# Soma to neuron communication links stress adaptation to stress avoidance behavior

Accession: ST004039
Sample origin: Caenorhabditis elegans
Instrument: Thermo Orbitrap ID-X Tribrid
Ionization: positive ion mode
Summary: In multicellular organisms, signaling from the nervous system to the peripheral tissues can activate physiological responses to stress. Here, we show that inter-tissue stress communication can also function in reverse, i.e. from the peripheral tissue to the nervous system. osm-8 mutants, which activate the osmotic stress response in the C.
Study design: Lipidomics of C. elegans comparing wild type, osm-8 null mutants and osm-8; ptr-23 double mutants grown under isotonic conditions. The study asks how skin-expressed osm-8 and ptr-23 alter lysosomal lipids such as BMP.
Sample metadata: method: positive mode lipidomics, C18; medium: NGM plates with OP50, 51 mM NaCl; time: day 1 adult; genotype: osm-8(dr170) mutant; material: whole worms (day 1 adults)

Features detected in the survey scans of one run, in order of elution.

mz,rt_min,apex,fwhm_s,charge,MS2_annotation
460.269,0.65,1.8e7,5,1,C26H38NO6+
308.134,0.65,1.6e6,6,-,C12H22NO8+
283.175,0.65,1.3e6,6,-,C12H26O7 [M+H]+
291.107,0.65,1.2e6,5,-,
399.155,0.65,1.1e6,8,-,
416.227,0.67,1.5e6,6,1,
302.196,0.67,1.1e6,8,1,C15H28NO5+
272.186,0.70,5.1e7,6,-,C14H26NO4+
474.285,0.70,3.2e7,8,1,C27H40NO6+
346.222,0.70,3.7e6,8,1,
516.332,0.70,3.4e6,6,1,
616.384,0.70,1.5e6,6,1,
441.332,0.72,2.1e6,8,1,C24H45N2O5+
286.201,0.72,1.9e6,6,-,C15H28NO4+
305.157,0.72,1.3e6,8,-,
267.243,0.72,1.0e6,8,-,
518.311,0.72,9.4e5,8,-,
261.131,0.72,9.4e5,6,-,
437.193,0.75,1.6e7,8,1,
453.167,0.75,1.3e7,6,1,
867.371,0.75,2.9e6,6,1,
258.181,0.75,2.1e6,8,1,
270.204,0.75,2.0e6,6,-,
267.060,0.75,1.1e6,6,-,
514.316,0.75,9.4e5,8,-,
482.236,0.75,9.2e5,8,-,
316.212,0.77,2.8e8,6,1,C16H30NO5+
338.194,0.77,7.0e6,6,1,
360.238,0.77,6.5e6,11,1,C18H34NO6+
313.089,0.77,3.5e6,6,1,C12H18NaO8+
314.233,0.77,1.6e6,8,-,C17H32NO4+
585.374,0.77,1.3e6,8,1,
272.258,0.77,9.2e5,6,-,
485.358,0.80,2.0e7,6,1,C26H49N2O6+
555.364,0.80,3.7e6,9,1,
316.221,0.80,1.9e6,5,-,
362.759,0.80,1.5e6,8,2,
317.210,0.80,1.3e6,8,-,
308.134,0.80,1.2e6,6,-,C12H22NO8+
300.217,0.80,1.1e6,6,-,
